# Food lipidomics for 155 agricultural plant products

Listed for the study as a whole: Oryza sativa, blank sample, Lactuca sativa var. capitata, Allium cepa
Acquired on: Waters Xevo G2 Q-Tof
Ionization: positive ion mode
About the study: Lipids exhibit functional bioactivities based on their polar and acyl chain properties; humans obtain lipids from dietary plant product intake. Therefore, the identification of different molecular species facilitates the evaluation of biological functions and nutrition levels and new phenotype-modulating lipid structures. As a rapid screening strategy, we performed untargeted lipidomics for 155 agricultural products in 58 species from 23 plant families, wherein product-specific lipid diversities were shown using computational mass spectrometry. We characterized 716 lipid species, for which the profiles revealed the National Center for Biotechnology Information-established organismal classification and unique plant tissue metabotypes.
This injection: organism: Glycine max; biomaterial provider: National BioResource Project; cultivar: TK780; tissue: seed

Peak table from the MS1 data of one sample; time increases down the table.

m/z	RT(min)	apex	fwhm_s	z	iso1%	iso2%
815.5640	2.86	8.2e2	4	-	-	-
195.1040	2.86	5.9e2	11	-	-	-
193.1214	2.86	5.8e2	7	-	-	-
260.1524	2.87	1.1e3	11	-	-	-
271.1556	2.87	8.0e2	4	-	-	-
183.1017	2.87	2.0e3	66	-	-	-
265.1410	2.87	1.2e3	2	-	-	-
790.5681	2.87	8.1e2	1	-	-	-
281.1729	2.87	7.2e2	2	-	-	-
171.1478	2.88	1.4e3	3	-	-	-
274.1650	2.88	9.6e2	3	-	-	-
227.1650	2.88	8.4e2	1	-	-	-
253.1448	2.88	8.4e2	3	-	-	-
213.1451	2.88	6.9e2	3	-	-	-
791.5561	2.88	5.8e2	2	-	-	-
269.1772	2.88	6.5e2	2	-	-	-
146.9816	2.88	6.3e2	2	-	-	-
339.3462	2.88	5.8e2	2	-	-	-
253.1406	2.89	9.1e2	4	-	-	-
334.3129	2.89	8.6e2	4	-	-	-
185.0801	2.89	6.8e2	15	-	-	-
269.2478	2.89	7.6e2	7	-	-	-
253.1809	2.89	7.4e2	5	-	-	-
245.1375	2.89	5.9e2	11	-	-	-
243.1219	2.89	5.7e2	3	-	-	-
237.1420	2.90	9.3e2	2	-	-	-
244.1557	2.90	9.1e2	10	-	-	-
269.1353	2.90	9.2e2	1	-	-	-
392.2826	2.90	7.7e2	6	-	-	-
304.1788	2.90	5.9e2	2	-	-	-
816.5708	2.90	5.8e2	10	1	50	-
229.1457	2.90	1.2e3	7	-	-	-
267.1536	2.90	1.1e3	4	-	-	-
211.0965	2.90	8.7e2	4	-	-	-
257.1363	2.90	7.0e2	2	-	-	-
227.2049	2.91	9.9e2	7	-	-	-
334.3081	2.91	8.7e2	6	-	-	-
225.1119	2.91	8.3e2	13	-	-	-
255.1982	2.91	7.0e2	10	-	-	-
209.1554	2.91	6.9e2	6	-	-	-
235.1316	2.91	5.7e2	5	-	-	-
227.1285	2.91	2.4e3	18	-	-	-
155.1061	2.91	1.3e3	11	-	-	-
229.1933	2.91	1.2e3	4	-	-	-
215.1290	2.91	1.0e3	5	-	-	-
173.1320	2.91	8.6e2	3	-	-	-
225.1493	2.91	8.6e2	3	-	-	-
193.1505	2.91	8.5e2	3	-	-	-
253.1444	2.91	7.3e2	3	-	-	-
419.3227	2.91	6.0e2	3	-	-	-
408.3103	2.92	1.4e3	2	-	-	-
444.3766	2.92	1.1e3	3	-	-	-
290.1592	2.92	8.5e2	2	-	-	-
129.0906	2.92	7.8e2	6	-	-	-
613.4815	2.92	6.4e2	4	-	-	-
229.1416	2.93	1.4e3	9	-	-	-
205.0862	2.93	1.2e3	12	-	-	-
255.1533	2.93	9.1e2	6	-	-	-
227.1593	2.93	8.2e2	3	-	-	-
271.2212	2.93	7.6e2	4	-	-	-
199.1775	2.93	6.7e2	5	-	-	-
185.0851	2.93	6.3e2	8	-	-	-
157.0857	2.95	1.2e3	9	-	-	-
262.1717	2.95	6.8e2	5	-	-	-
311.2986	2.95	6.3e2	6	-	-	-
151.1021	2.96	1.2e3	5	-	-	-
139.0488	2.96	1.0e3	8	-	-	-
197.1163	2.96	1.0e3	10	-	-	-
239.1274	2.96	5.7e2	4	-	-	-
183.1022	2.97	1.6e3	7	-	-	-
898.7785	2.97	9.2e2	5	-	-	-
255.1598	2.97	8.2e2	8	-	-	-
816.5493	2.97	7.6e2	4	-	-	-
707.4700	2.98	1.6e3	4	1	54	-
251.1860	2.98	1.1e3	9	-	-	-
269.1405	2.98	1.0e3	4	-	-	-
818.5276	2.98	9.8e2	5	-	-	-
790.5552	2.98	9.5e2	7	-	-	-
799.5428	2.98	8.1e2	8	-	-	-
806.5513	2.98	8.0e2	3	-	-	-
253.1497	2.98	7.8e2	4	-	-	-
900.7871	2.98	7.8e2	7	-	-	-
144.9845	2.98	7.5e2	5	-	-	-
338.3445	2.98	5.9e2	5	-	-	-
139.0767	2.98	5.9e2	7	-	-	-
419.3145	2.99	7.0e2	8	-	-	-
318.1902	2.99	6.9e2	5	-	-	-
209.0798	2.99	6.0e2	3	-	-	-
188.9581	3.01	2.0e3	37	-	-	-
255.1193	3.01	8.8e2	5	-	-	-
389.7678	3.01	6.1e2	5	-	-	-
684.5362	3.02	1.0e3	9	-	-	-
251.1270	3.02	7.2e2	5	-	-	-
237.1491	3.02	6.9e2	4	-	-	-
127.0803	3.03	9.0e2	3	-	-	-
171.0655	3.03	9.0e2	3	-	-	-
866.5348	3.03	8.4e2	2	-	-	-
243.1212	3.03	6.7e2	6	-	-	-
850.5406	3.04	1.4e3	5	1	50	-
171.1512	3.04	1.3e3	10	-	-	-
873.5046	3.04	8.8e2	4	-	-	-
223.1338	3.04	7.0e2	11	-	-	-
834.5310	3.04	6.0e2	4	-	-	-
850.5271	3.04	1.8e3	2	-	-	-
144.9823	3.04	1.0e3	12	-	-	-
185.0818	3.04	6.0e2	5	-	-	-
814.5586	3.05	1.0e3	2	-	-	-
193.1447	3.05	7.5e2	5	-	-	-
318.2002	3.05	7.0e2	3	-	-	-
195.1368	3.05	1.1e3	1	-	-	-
201.1143	3.05	1.0e3	6	-	-	-
271.1550	3.05	7.3e2	2	-	-	-
754.4993	3.06	2.2e3	2	1	25	-
123.0828	3.06	1.4e3	2	-	-	-
898.7971	3.06	5.8e2	7	-	-	-
190.9597	3.06	1.5e3	5	-	-	-
875.5236	3.06	1.3e3	1	-	-	-
205.0916	3.06	6.5e2	2	-	-	-
580.4498	3.06	6.2e2	5	-	-	-
156.1124	3.06	5.8e2	4	-	-	-
799.5819	3.07	1.2e3	2	-	-	-
814.5780	3.07	1.2e3	2	-	-	-
246.1698	3.07	7.8e2	11	-	-	-
169.1236	3.07	5.7e2	36	-	-	-
169.0868	3.07	2.1e3	10	-	-	-
260.1486	3.07	1.3e3	11	-	-	-
255.1669	3.07	1.1e3	1	-	-	-
737.4918	3.07	8.2e2	3	-	-	-
197.1215	3.07	7.5e2	4	-	-	-
271.1501	3.07	6.3e2	2	-	-	-
139.0759	3.07	5.8e2	5	-	-	-
170.1291	3.08	2.3e3	26	-	-	-
188.9565	3.08	1.7e3	5	-	-	-
262.1643	3.08	9.8e2	5	-	-	-
199.0967	3.08	8.0e2	4	-	-	-
239.1334	3.08	7.5e2	3	-	-	-
181.1246	3.08	6.7e2	2	-	-	-
139.0489	3.08	9.3e2	3	-	-	-
274.1673	3.08	8.0e2	26	-	-	-
227.1989	3.08	6.5e2	1	-	-	-
245.1413	3.08	6.4e2	5	-	-	-
146.9822	3.08	6.4e2	3	-	-	-
185.0856	3.08	5.9e2	7	-	-	-
183.1019	3.08	1.7e3	46	-	-	-
213.1114	3.08	1.1e3	11	-	-	-
833.5254	3.08	1.1e3	8	-	-	-
573.4885	3.08	7.5e2	7	-	-	-
225.1470	3.08	6.9e2	4	-	-	-
381.3500	3.09	2.3e3	4	-	-	-
599.3717	3.09	1.3e3	4	1	37	-
790.5399	3.09	7.9e2	2	-	-	-
193.1444	3.09	7.2e2	3	-	-	-
125.0975	3.10	8.2e2	5	-	-	-
896.7611	3.10	7.2e2	6	1	90	-
585.4112	3.10	6.3e2	5	-	-	-
241.1442	3.11	8.5e2	11	-	-	-
209.1181	3.11	8.1e2	4	-	-	-
217.1084	3.11	6.7e2	4	-	-	-
151.0973	3.11	5.7e2	6	-	-	-
709.4812	3.12	2.2e3	9	-	-	-
187.0978	3.12	8.1e2	13	-	-	-
243.1226	3.12	6.5e2	10	-	-	-
211.1302	3.13	1.3e3	6	-	-	-
185.1195	3.13	8.4e2	11	-	-	-
225.1126	3.13	7.5e2	8	-	-	-
760.5150	3.13	7.4e2	6	-	-	-
163.1318	3.13	7.3e2	7	-	-	-
139.1118	3.13	7.1e2	6	-	-	-
195.0997	3.13	5.8e2	8	-	-	-
281.1755	3.14	5.8e2	8	-	-	-
780.5494	3.15	2.0e3	7	1	44	-
726.5144	3.15	1.3e3	6	-	-	-
725.4752	3.15	1.3e3	7	1	59	-
742.5036	3.15	1.2e3	5	-	-	-
193.1260	3.15	8.6e2	7	-	-	-
179.1093	3.15	8.3e2	5	-	-	-
153.0924	3.15	7.9e2	13	-	-	-
788.5504	3.17	1.0e3	7	-	-	-
478.3581	3.17	8.0e2	7	-	-	-
390.7737	3.17	7.7e2	7	-	-	-
171.1291	3.17	5.9e2	6	-	-	-
228.1932	3.19	1.6e3	11	-	-	-
665.5082	3.19	8.3e2	7	-	-	-
261.1493	3.22	2.5e3	10	-	-	-
311.2927	3.22	2.2e3	4	-	-	-
450.3477	3.22	1.8e3	9	1	33	-
974.7017	3.22	1.3e3	4	-	-	-
803.5268	3.22	9.0e2	6	-	-	-
585.4245	3.22	8.0e2	5	-	-	-
803.5629	3.22	6.0e2	7	-	-	-
115.0750	3.22	5.9e2	10	-	-	-
436.3406	3.23	2.3e3	10	1	29	-
267.1538	3.23	1.3e3	8	-	-	-
209.1145	3.23	8.8e2	8	-	-	-
269.2462	3.23	8.5e2	5	-	-	-
209.0795	3.23	7.6e2	10	-	-	-
524.3910	3.23	7.2e2	12	-	-	-
899.7768	3.23	6.9e2	18	-	-	-
754.5013	3.24	1.9e3	4	-	-	-
756.5230	3.24	1.8e3	4	-	-	-
422.3322	3.24	1.2e3	14	-	-	-
209.0857	3.24	7.6e2	8	-	-	-
802.5942	3.24	6.3e2	6	-	-	-
156.1126	3.24	6.2e2	11	-	-	-
712.4927	3.24	6.1e2	11	-	-	-
664.5168	3.26	1.7e3	8	-	-	-
972.6943	3.26	9.9e2	15	-	-	-
288.1821	3.26	7.9e2	34	-	-	-
974.7327	3.26	6.0e2	4	-	-	-
141.0911	3.26	5.7e2	44	-	-	-
169.0868	3.27	2.1e3	50	1	17	-
900.7882	3.27	1.6e3	9	-	-	-
396.3678	3.27	1.2e3	3	-	-	-
757.5088	3.27	6.5e2	7	-	-	-
755.5170	3.27	6.1e2	5	-	-	-
134.1143	3.29	1.2e3	2	-	-	-
167.1079	3.29	1.1e3	40	-	-	-
229.1420	3.29	9.8e2	30	-	-	-
573.4857	3.29	7.4e2	4	-	-	-
902.8084	3.29	7.4e2	11	-	-	-
384.3468	3.29	7.1e2	6	-	-	-
685.4794	3.29	1.8e3	4	-	-	-
139.0778	3.29	9.6e2	18	-	-	-
251.1836	3.29	9.4e2	5	-	-	-
197.1179	3.29	8.1e2	32	-	-	-
193.1437	3.29	6.7e2	8	-	-	-
874.7774	3.29	6.1e2	15	-	-	-
211.1341	3.30	1.7e3	38	-	-	-
757.5450	3.30	7.8e2	3	-	-	-
211.0984	3.30	7.2e2	11	-	-	-
246.1709	3.30	7.1e2	44	-	-	-
754.5242	3.30	6.6e2	6	-	-	-
227.1283	3.32	2.3e3	37	-	-	-
728.5013	3.32	9.2e2	7	-	-	-
157.0862	3.32	9.1e2	40	-	-	-
269.1753	3.32	5.8e2	30	-	-	-
205.0862	3.33	1.0e3	10	-	-	-
749.4685	3.33	9.8e2	4	-	-	-
244.1533	3.33	9.1e2	17	-	-	-
902.8023	3.33	7.7e2	15	-	-	-
709.4859	3.33	7.7e2	6	-	-	-
239.1290	3.33	6.7e2	16	-	-	-
744.5125	3.35	2.0e3	7	-	-	-
190.9549	3.35	1.8e3	16	-	-	-
127.0770	3.35	7.6e2	13	-	-	-
227.1999	3.35	6.9e2	28	-	-	-
405.2920	3.35	6.9e2	16	-	-	-
973.7189	3.35	6.3e2	13	-	-	-
711.4973	3.38	7.4e2	12	-	-	-
255.1564	3.38	6.9e2	19	-	-	-
829.5448	3.38	6.7e2	12	-	-	-
730.5024	3.41	2.2e3	5	-	-	-
213.1114	3.41	1.5e3	20	-	-	-
171.1456	3.41	1.2e3	18	-	-	-
129.1036	3.41	1.1e3	22	-	-	-
251.1746	3.41	6.6e2	18	-	-	-
901.8078	3.41	6.2e2	9	-	-	-
195.1325	3.45	7.4e2	13	-	-	-
199.1743	3.45	5.9e2	25	-	-	-
228.1307	3.45	5.8e2	24	-	-	-
119.0864	3.47	8.7e2	11	-	-	-
253.1811	3.47	7.2e2	25	-	-	-
253.1430	3.47	6.6e2	26	-	-	-
271.1894	3.47	6.5e2	11	-	-	-
478.3671	3.50	1.1e3	9	-	-	-
193.1426	3.50	6.1e2	15	-	-	-
668.5463	3.53	1.9e3	17	1	22	-
260.1490	3.53	1.0e3	14	-	-	-
255.1964	3.53	6.5e2	13	-	-	-
271.1552	3.53	6.0e2	17	-	-	-
464.3732	3.57	1.2e3	7	-	-	-
702.5137	3.57	8.6e2	9	-	-	-
293.1764	3.57	7.3e2	17	-	-	-
223.1344	3.57	6.6e2	20	-	-	-
758.5504	3.59	2.3e3	5	-	-	-
228.1941	3.59	1.8e3	29	-	-	-
786.5545	3.59	1.6e3	11	-	-	-
171.1492	3.59	1.4e3	15	-	-	-
972.7185	3.59	1.3e3	24	-	-	-
975.7300	3.59	1.2e3	12	-	-	-
269.1408	3.59	8.8e2	14	-	-	-
185.1174	3.59	7.5e2	41	-	-	-
552.4265	3.59	6.7e2	7	-	-	-
215.1262	3.59	6.1e2	20	-	-	-
417.3756	3.59	6.1e2	13	-	-	-
262.1669	3.59	6.1e2	27	-	-	-
197.1206	3.59	6.1e2	35	-	-	-
826.5870	3.61	9.2e2	17	-	-	-
179.1079	3.61	7.9e2	16	-	-	-
722.5194	3.61	6.4e2	9	-	-	-
188.9606	3.65	1.0e3	39	-	-	-
816.5864	3.65	9.9e2	11	-	-	-
255.1614	3.65	6.8e2	21	-	-	-
433.3291	3.69	2.3e3	16	-	-	-
803.6009	3.69	2.2e3	12	-	-	-
955.6928	3.69	2.0e3	13	-	-	-
171.1032	3.69	1.0e3	32	-	-	-
975.7469	3.69	6.8e2	6	-	-	-
415.3588	3.72	1.3e3	10	-	-	-
213.1141	3.72	8.4e2	25	-	-	-
117.0914	3.72	6.8e2	13	-	-	-
139.1111	3.72	6.2e2	13	-	-	-
190.9574	3.75	1.6e3	31	-	-	-
183.1047	3.75	1.3e3	19	-	-	-
119.0904	3.75	5.8e2	19	-	-	-
978.7473	3.79	1.7e3	16	-	-	-
799.5643	3.79	1.2e3	6	-	-	-
808.5797	3.79	6.9e2	14	-	-	-
864.5576	3.82	8.9e2	8	-	-	-
997.7234	3.82	7.7e2	14	-	-	-
999.7717	3.93	1.5e3	10	-	-	-
932.7134	3.93	6.5e2	19	-	-	-
760.5438	3.96	7.4e2	18	-	-	-
962.7508	3.99	1.6e3	6	-	-	-
804.5493	4.03	2.4e3	8	-	-	-
781.9214	4.03	1.3e3	8	-	-	-
784.2896	4.03	1.2e3	15	-	-	-
781.7232	4.03	9.4e2	16	-	-	-
184.0728	4.06	1.5e3	12	-	-	-
445.3714	4.06	9.0e2	15	-	-	-
227.1295	4.13	1.2e3	14	-	-	-
228.1993	4.13	6.2e2	10	-	-	-
184.0742	4.23	1.8e3	12	-	-	-
796.5186	4.23	1.6e3	6	-	-	-
720.5398	4.27	1.0e3	14	-	-	-
960.7519	4.34	2.0e3	19	-	-	-
961.6618	4.34	2.0e3	12	-	-	-
738.4955	4.34	1.4e3	12	-	-	-
957.7211	4.41	1.1e3	21	-	-	-
964.7663	4.44	1.9e3	15	-	-	-
917.7312	4.44	1.4e3	20	-	-	-
981.7506	4.44	1.2e3	16	-	-	-
228.1988	4.44	1.1e3	31	-	-	-
937.7538	4.44	1.1e3	19	-	-	-
984.7647	4.44	1.1e3	10	-	-	-
938.7307	4.44	1.1e3	16	-	-	-
714.5115	4.44	1.1e3	14	-	-	-
167.1085	4.44	9.5e2	43	-	-	-
890.6941	4.44	8.3e2	14	-	-	-
907.7076	4.44	7.9e2	12	-	-	-
371.3140	4.44	7.6e2	55	-	-	-
871.6870	4.47	7.4e2	18	-	-	-
199.1693	4.47	7.2e2	8	-	-	-
193.1456	4.47	6.6e2	29	-	-	-
870.6661	4.51	1.1e3	8	-	-	-
211.1355	4.51	9.5e2	10	-	-	-
205.0916	4.51	6.5e2	16	-	-	-
119.0921	4.51	6.0e2	34	-	-	-
985.7854	4.55	2.2e3	26	-	-	-
982.7417	4.55	1.4e3	12	-	-	-
444.4079	4.55	1.3e3	8	-	-	-
909.7095	4.55	1.2e3	10	-	-	-
213.1533	4.55	5.8e2	20	-	-	-
965.7714	4.58	8.7e2	20	-	-	-
223.1314	4.61	5.8e2	22	-	-	-
788.5041	4.64	2.0e3	12	-	-	-
787.3658	4.64	1.6e3	10	-	-	-
983.7621	4.71	2.2e3	12	1	71	-
988.7734	4.71	1.3e3	20	-	-	-
976.7439	4.71	7.1e2	13	1	66	-
1056.7772	4.71	6.9e2	14	-	-	-
694.5703	4.71	6.1e2	8	-	-	-
961.6588	4.71	6.1e2	15	-	-	-
871.6758	4.74	2.2e3	12	-	-	-
646.5382	4.74	2.1e3	8	-	-	-
399.3373	4.74	9.9e2	16	-	-	-
873.6828	4.74	6.4e2	11	-	-	-
262.1650	4.74	5.9e2	39	-	-	-
149.9311	4.78	2.0e3	61	-	-	-
445.3708	4.78	1.7e3	17	-	-	-
957.7419	4.78	1.4e3	17	-	-	-
938.7010	4.78	1.3e3	30	-	-	-
171.1027	4.78	8.6e2	15	-	-	-
272.1482	4.78	7.2e2	19	-	-	-
103.1106	4.78	6.3e2	15	-	-	-
948.7724	4.81	2.3e3	11	-	-	-
961.7580	4.81	1.9e3	16	-	-	-
884.6914	4.81	1.8e3	5	-	-	-
213.1141	4.81	6.8e2	23	-	-	-
195.1238	4.81	6.8e2	27	-	-	-
155.1060	4.84	1.3e3	16	-	-	-
201.1124	4.84	8.7e2	14	-	-	-
963.7577	4.84	7.3e2	12	-	-	-
715.5107	4.84	7.0e2	12	-	-	-
157.0889	4.84	6.6e2	15	-	-	-
227.1293	4.87	1.8e3	23	-	-	-
964.6719	4.87	1.5e3	12	-	-	-
205.0869	4.87	6.5e2	38	-	-	-
800.6142	4.89	2.2e3	11	1	51	-
190.9578	4.89	1.5e3	30	-	-	-
990.7829	4.89	1.2e3	10	-	-	-
956.7516	4.89	1.1e3	15	-	-	-
949.7206	4.91	2.4e3	14	-	-	-
229.1438	4.91	1.0e3	82	-	-	-
970.7683	4.91	7.2e2	22	-	-	-
241.1447	4.91	6.5e2	32	-	-	-
982.7332	4.91	6.4e2	22	-	-	-
157.0867	4.91	6.3e2	9	-	-	-
195.1307	4.91	6.1e2	13	-	-	-
965.6851	4.92	2.1e3	14	-	-	-
